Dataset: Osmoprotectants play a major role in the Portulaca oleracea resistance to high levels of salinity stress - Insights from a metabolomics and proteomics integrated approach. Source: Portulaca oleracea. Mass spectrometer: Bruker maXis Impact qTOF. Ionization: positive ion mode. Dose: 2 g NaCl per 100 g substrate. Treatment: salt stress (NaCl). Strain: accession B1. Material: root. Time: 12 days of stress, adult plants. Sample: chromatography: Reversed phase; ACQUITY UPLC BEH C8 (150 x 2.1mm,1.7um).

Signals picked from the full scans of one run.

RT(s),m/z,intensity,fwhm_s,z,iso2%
1025,146.0,4.1e4,2,1,17
1025,224.1,3.4e4,4,1,-
1025,187.0,1.8e4,2,1,21
1025,309.9,9.4e3,2,1,-
1025,291.9,9.3e3,2,-,-
1025,293.9,8.2e3,2,-,-
1025,311.9,7.2e3,2,-,-
1025,250.9,5.5e3,2,-,-
1025,268.9,5.3e3,2,-,-
1025,252.9,4.8e3,2,-,-
1025,120.0,4.8e3,2,-,-
1025,142.0,4.4e3,2,-,-
1025,332.9,4.3e3,1,-,-
1025,270.9,4.2e3,2,-,-
1025,166.0,4.0e3,2,-,-
1025,202.0,3.4e3,2,-,-
1025,95.0,3.1e3,1,-,-
1025,295.9,2.7e3,1,-,-
1025,263.9,2.6e3,2,-,-
1025,98.0,7.8e4,2,1,22
1025,116.0,4.1e4,3,1,-
1025,117.0,2.3e4,3,-,-
1025,112.0,2.0e4,1,-,-
1025,107.0,1.1e4,3,-,-
1025,99.0,9.7e3,3,-,-
1025,140.0,9.6e3,2,-,-
1025,125.0,8.2e3,2,-,-
1025,127.0,8.0e3,3,-,-
1025,97.5,7.8e3,3,-,-
1025,171.0,6.1e3,3,-,-
1025,120.0,5.9e3,3,-,-
1025,85.0,4.8e3,2,-,-
1025,151.0,3.4e3,4,-,-
1025,126.0,3.2e3,3,-,-
1025,81.0,3.2e3,3,-,-
1025,289.9,3.1e3,2,-,-
1025,306.9,2.9e3,2,-,-
1025,179.0,2.8e3,9,-,-
1025,121.0,2.8e3,2,-,-
1025,307.9,2.7e3,3,-,-
